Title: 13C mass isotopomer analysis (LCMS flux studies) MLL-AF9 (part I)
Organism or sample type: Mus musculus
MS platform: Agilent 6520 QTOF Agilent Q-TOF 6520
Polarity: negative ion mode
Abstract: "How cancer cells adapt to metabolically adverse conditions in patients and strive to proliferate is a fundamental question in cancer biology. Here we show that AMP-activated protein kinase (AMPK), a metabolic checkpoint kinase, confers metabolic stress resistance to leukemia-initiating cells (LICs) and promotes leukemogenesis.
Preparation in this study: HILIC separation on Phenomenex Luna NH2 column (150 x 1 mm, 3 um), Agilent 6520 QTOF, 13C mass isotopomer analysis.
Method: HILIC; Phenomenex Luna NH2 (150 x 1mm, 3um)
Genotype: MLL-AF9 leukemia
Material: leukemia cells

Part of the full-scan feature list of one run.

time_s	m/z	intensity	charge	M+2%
873	197.056	3.7e3	-	-
873	184.108	3.5e3	-	-
873	198.087	3.3e3	-	-
873	657.120	2.9e3	1	-
873	262.086	2.2e3	-	-
873	980.158	1.8e3	1	-
873	216.098	1.7e3	-	-
873	613.161	1.7e3	1	-
873	415.216	1.5e3	-	-
873	282.097	1.3e3	-	-
874	199.073	2.3e3	-	-
874	673.091	1.9e3	1	-
874	358.199	1.9e3	-	-
874	231.045	1.4e3	-	-
874	310.172	1.2e3	-	-
875	423.288	5.5e3	-	-
875	628.292	4.5e3	1	-
875	141.066	2.8e3	-	-
875	167.046	2.3e3	-	-
875	199.075	2.1e3	-	-
875	195.810	1.7e3	-	-
875	682.301	1.7e3	2	-
875	238.080	1.5e3	-	-
875	410.049	1.3e3	-	-
875	682.797	1.3e3	2	-
876	423.286	5.0e3	-	-
876	325.166	4.0e3	-	-
876	179.044	2.8e3	-	-
876	603.287	2.2e3	-	-
876	469.074	1.5e3	-	-
876	445.223	1.4e3	-	-
877	643.293	3.8e3	1	22
877	386.016	2.1e3	-	-
877	844.290	1.5e3	-	-
877	418.166	1.4e3	-	-
878	344.186	2.4e3	-	-
878	311.090	1.9e3	-	-
878	356.179	1.3e3	-	-
878	586.264	1.3e3	-	-
879	616.245	5.2e3	1	-
879	585.251	3.3e3	-	-
879	249.037	3.0e3	-	-
879	341.158	2.0e3	-	-
880	240.100	2.6e3	-	-
880	243.097	2.3e3	-	-
880	459.219	1.5e3	-	-
881	1085.550	3.9e3	2	-
881	458.222	3.4e3	-	-
881	229.089	2.7e3	-	-
881	320.076	2.7e3	-	-
881	342.164	2.5e3	-	-
881	1114.062	1.7e3	2	-
881	330.167	1.7e3	-	-
881	220.033	1.5e3	-	-
882	567.295	4.8e3	1	25
882	302.134	3.1e3	-	-
882	227.101	2.3e3	-	-
882	316.151	2.2e3	-	-
882	543.247	2.2e3	-	-
882	660.133	2.0e3	-	-
882	143.105	1.8e3	-	-
882	417.191	1.6e3	-	-
882	760.294	1.6e3	-	-
882	503.261	1.4e3	-	-
883	479.169	4.8e3	1	-
883	240.097	3.0e3	-	-
883	359.157	2.6e3	-	-
883	275.094	1.6e3	-	-
883	403.179	1.6e3	-	-
883	406.156	1.5e3	-	-
884	376.134	3.2e3	-	-
884	346.158	2.0e3	-	-
884	486.240	1.4e3	-	-
884	766.330	1.4e3	-	-
885	890.359	2.2e3	1	-
885	332.142	2.1e3	-	-
885	502.233	2.0e3	-	-
885	210.089	1.7e3	-	-
886	134.892	3.5e3	1	49
886	392.144	3.4e3	-	-
886	253.073	1.9e3	-	-
886	285.104	1.5e3	-	-
886	431.181	1.4e3	-	-
886	415.178	1.3e3	-	-
887	309.096	4.6e3	-	-
887	134.894	3.6e3	1	47
887	145.094	2.2e3	-	-
887	465.164	2.1e3	-	-
887	890.694	1.6e3	-	-
887	374.151	1.6e3	-	-
887	723.329	1.2e3	-	-
888	235.180	1.4e3	-	-
888	300.118	1.4e3	-	-
888	637.219	1.2e3	-	-
889	342.140	1.5e3	-	-
889	271.102	1.3e3	-	-
889	263.005	1.3e3	-	-
889	617.238	1.3e3	-	-
890	372.137	2.5e3	-	-
890	283.263	2.1e3	-	-
890	305.082	1.8e3	-	-
890	636.233	1.5e3	-	-
891	358.127	4.0e3	-	-
891	255.121	3.9e3	1	-
891	372.140	2.5e3	-	-
891	380.905	1.5e3	-	-
891	316.109	1.3e3	-	-
891	333.109	1.2e3	-	-
892	325.032	4.2e3	1	-
892	279.097	3.1e3	-	-
892	208.932	3.0e3	-	-
892	332.115	2.6e3	-	-
892	185.057	2.5e3	-	-
892	788.332	2.0e3	2	-
892	271.156	1.9e3	-	-
892	618.232	1.7e3	-	-
892	794.548	1.3e3	-	-
893	521.109	3.1e3	-	-
893	289.099	2.7e3	-	-
893	329.920	1.9e3	-	-
893	331.109	1.7e3	-	-
893	304.069	1.6e3	-	-
893	529.281	1.5e3	-	-
893	347.103	1.4e3	-	-
893	128.893	1.4e3	-	-
893	210.086	1.3e3	-	-
894	249.034	4.2e3	-	-
894	312.907	3.5e3	1	49
894	224.023	2.5e3	-	-
894	124.006	1.5e3	-	-
894	215.085	1.3e3	-	-
894	301.152	1.3e3	-	-
895	257.923	5.2e3	-	-
895	332.915	3.2e3	-	-
895	399.049	2.9e3	1	29
895	276.930	2.8e3	1	-
895	315.040	2.6e3	-	-
895	727.273	2.4e3	1	-
895	520.112	2.2e3	-	-
895	388.133	2.1e3	-	-
895	331.918	2.0e3	-	-
895	317.104	1.6e3	-	-
895	210.930	1.5e3	-	-
895	285.099	1.4e3	-	-
895	241.099	1.3e3	-	-
895	213.084	1.3e3	-	-
895	482.162	1.3e3	-	-
896	444.132	2.2e3	-	-
896	327.029	1.9e3	-	-
896	389.126	1.7e3	-	-
896	515.282	1.5e3	-	-
896	450.171	1.4e3	-	-
896	407.151	1.3e3	-	-
896	423.095	1.2e3	-	-
896	198.952	1.2e3	-	-
897	329.036	3.8e3	-	-
897	329.088	2.3e3	-	-
897	501.261	1.5e3	-	-
898	259.920	3.6e3	-	-
898	170.044	3.0e3	-	-
898	337.165	1.9e3	-	-
898	331.103	1.7e3	-	-
898	636.240	1.6e3	-	-
899	146.047	3.4e3	-	-
899	302.099	2.9e3	-	-
899	359.120	2.4e3	-	-
899	262.079	2.0e3	-	-
899	947.366	1.5e3	1	-
900	330.069	1.4e3	-	-
900	472.245	1.4e3	-	-
901	114.019	5.2e3	-	-
901	156.030	4.6e3	-	-
901	173.087	2.9e3	-	-
901	200.056	2.0e3	-	-
901	152.985	1.5e3	-	-
902	156.028	4.8e3	-	-
902	423.153	3.1e3	-	-
902	211.132	2.4e3	-	-
902	132.033	2.2e3	-	-
902	126.056	1.6e3	-	-
902	99.045	1.4e3	-	-
902	273.090	1.2e3	-	-
903	191.056	1.6e3	-	-
903	177.037	1.4e3	-	-
904	145.051	5.5e3	-	-
904	205.065	1.6e3	-	-
904	486.248	1.4e3	-	-
906	303.052	3.8e3	-	-
906	131.034	3.7e3	-	-
906	112.039	3.6e3	1	-
906	85.029	1.9e3	-	-
906	101.024	1.8e3	-	-
906	201.025	1.4e3	-	-
907	367.087	1.6e3	-	-
907	248.031	1.3e3	-	-
907	436.948	1.2e3	-	-
908	323.009	2.5e3	-	-
908	194.997	2.5e3	-	-
909	119.034	2.5e3	-	-
911	73.028	2.8e3	-	-
911	309.104	2.7e3	-	-
912	190.968	2.4e3	-	-
912	136.024	1.7e3	-	-
912	87.008	1.2e3	-	-
913	386.968	5.8e3	1	23
913	174.970	3.7e3	-	-
913	173.103	1.5e3	-	-
914	241.144	4.2e3	1	-
914	159.010	4.1e3	-	-
914	206.936	1.9e3	-	-
914	192.967	1.9e3	-	-
914	671.094	1.5e3	1	55
915	322.043	4.7e3	-	-
915	290.986	1.6e3	-	-
916	465.167	1.3e3	-	-
917	617.151	1.2e3	-	-
919	547.162	1.8e3	-	-
920	138.985	3.3e3	-	-
920	353.071	2.1e3	-	-
920	197.807	2.1e3	-	-
920	227.128	1.4e3	-	-
921	317.064	1.9e3	-	-
921	489.276	1.4e3	-	-
921	367.087	1.4e3	-	-
921	529.288	1.3e3	-	-
922	313.043	2.9e3	-	-
922	314.049	2.5e3	-	-
922	316.055	1.8e3	-	-
922	515.280	1.4e3	-	-
922	142.050	1.3e3	-	-
923	208.935	2.5e3	-	-
923	345.091	1.9e3	-	-
923	202.943	1.4e3	-	-
923	388.131	1.4e3	-	-
924	223.028	3.5e3	-	-
924	318.077	3.1e3	-	-
924	315.048	2.7e3	-	-
924	220.028	1.7e3	-	-
924	327.029	1.6e3	-	-
925	443.129	4.6e3	-	-
925	679.998	2.9e3	1	45
925	295.091	2.9e3	-	-
925	917.822	2.8e3	3	-
925	519.108	2.7e3	1	60
925	314.963	2.7e3	-	-
925	232.924	2.2e3	-	-
925	276.931	1.8e3	-	-
925	163.022	1.3e3	-	-
925	143.049	1.3e3	-	-
926	253.038	4.0e3	-	-
926	644.027	2.7e3	-	-
926	617.059	2.2e3	2	-
926	625.046	2.1e3	2	-
926	454.111	1.6e3	1	-
926	632.068	1.5e3	-	-
926	438.118	1.3e3	-	-
927	614.108	4.1e3	1	-
927	305.047	2.0e3	-	-
927	291.084	1.6e3	-	-
927	354.052	1.6e3	-	-
927	276.975	1.5e3	-	-
927	709.045	1.3e3	-	-
928	710.048	5.0e3	1	25
928	494.046	3.2e3	1	-
928	362.002	2.1e3	-	-
928	618.240	1.4e3	-	-
928	329.922	1.3e3	-	-
929	384.983	4.3e3	1	-
929	684.049	4.3e3	-	-
929	213.015	3.6e3	-	-
930	305.043	2.4e3	-	-
930	402.998	1.9e3	-	-
930	187.061	1.6e3	-	-
930	272.961	1.6e3	-	-
931	618.084	3.2e3	1	-
931	589.035	2.9e3	1	43
931	138.980	2.6e3	-	-
931	306.991	2.0e3	-	-
931	917.919	1.6e3	1	-
931	310.983	1.6e3	-	-
931	476.066	1.4e3	-	-
931	726.022	1.2e3	-	-
932	587.028	5.3e3	-	-
932	522.041	1.9e3	-	-
932	524.047	1.7e3	1	-
932	146.044	1.7e3	-	-
932	918.441	1.7e3	-	-
933	323.029	4.7e3	1	-
933	252.914	4.5e3	-	-
933	268.973	3.6e3	-	-
933	156.927	3.6e3	-	-
933	212.961	3.2e3	-	-
933	265.082	1.9e3	-	-
933	669.022	1.5e3	1	-
933	687.001	1.3e3	-	-
934	194.928	4.3e3	-	-
934	404.042	4.2e3	-	-
934	176.931	3.1e3	-	-
934	231.017	2.4e3	-	-
934	317.105	1.9e3	-	-
935	664.115	4.5e3	1	14
935	216.908	3.4e3	-	-
935	154.940	3.2e3	1	-
935	523.047	2.0e3	-	-
935	398.016	2.0e3	-	-
935	170.885	1.5e3	-	-
936	211.000	3.2e3	-	-
936	358.996	3.1e3	-	-
936	243.024	1.9e3	-	-
936	349.056	1.6e3	-	-
936	175.937	1.4e3	-	-
936	304.063	1.4e3	-	-
936	346.990	1.4e3	-	-
937	319.042	3.7e3	-	-
937	419.014	3.4e3	1	-
937	357.996	1.3e3	-	-
938	336.998	2.3e3	-	-
938	207.067	1.9e3	-	-
938	399.027	1.9e3	-	-
938	78.959	1.4e3	-	-
939	321.048	5.5e3	-	-
939	198.953	2.6e3	-	-
939	188.962	2.4e3	-	-
939	287.954	2.1e3	-	-
939	168.989	2.0e3	-	-
939	292.044	1.7e3	-	-
939	286.967	1.7e3	-	-
939	289.948	1.3e3	-	-
939	192.958	1.2e3	-	-
940	308.073	4.3e3	-	-
940	316.979	2.8e3	-	-
940	318.985	2.7e3	-	-
940	481.049	2.0e3	-	-
941	675.315	4.3e3	2	-
941	198.998	3.0e3	-	-
941	354.049	2.1e3	-	-
941	210.931	1.9e3	-	-
941	329.922	1.6e3	-	-
942	332.919	2.8e3	-	-
942	283.263	1.7e3	-	-
942	782.041	1.5e3	3	-
942	288.068	1.5e3	-	-
942	1173.577	1.2e3	-	-
943	519.109	3.6e3	-	-
943	470.142	2.0e3	1	-
943	711.315	1.7e3	2	-
943	582.071	1.5e3	-	-
943	294.047	1.3e3	-	-
943	426.016	1.2e3	-	-
944	380.000	3.7e3	-	-
944	400.023	3.1e3	-	-
944	241.058	1.9e3	-	-
944	409.075	1.6e3	-	-
944	382.001	1.6e3	-	-
944	748.357	1.5e3	3	-
944	331.920	1.5e3	-	-
944	465.152	1.4e3	-	-
944	235.180	1.3e3	-	-
945	719.349	4.5e3	3	-
945	345.086	2.2e3	-	-
945	338.063	2.0e3	-	-
946	1079.531	5.0e3	2	-
946	720.015	3.5e3	3	-
946	646.081	1.7e3	-	-
946	201.022	1.4e3	-	-
947	330.064	2.2e3	-	-
948	382.989	4.6e3	-	-
948	328.048	2.2e3	-	-
949	380.985	5.7e3	-	-
949	280.022	3.9e3	1	-
949	630.111	3.3e3	1	24
949	150.979	2.2e3	-	-
949	606.080	1.5e3	-	-
950	478.981	4.0e3	1	26
950	493.025	4.0e3	1	24
950	134.883	2.1e3	-	-
950	324.943	1.9e3	-	-
950	730.055	1.5e3	-	-
950	651.085	1.4e3	1	-
951	692.073	3.0e3	-	-
951	697.132	2.3e3	1	-
951	731.068	1.8e3	1	-
951	674.103	1.8e3	-	-
951	518.059	1.4e3	-	-
951	383.994	1.3e3	-	-
951	528.004	1.2e3	-	-
951	753.080	1.2e3	1	-
952	134.046	5.0e3	-	-
952	516.052	4.1e3	-	-
952	502.009	4.0e3	1	21
952	419.986	3.9e3	1	47
952	450.028	2.1e3	-	-
952	192.986	2.0e3	-	-
953	112.936	5.8e3	-	-
953	715.100	5.5e3	-	-
953	653.139	3.6e3	-	-
953	609.768	2.3e3	2	-
953	1019.253	1.7e3	1	-
953	1040.175	1.5e3	-	-
954	509.121	3.7e3	2	-
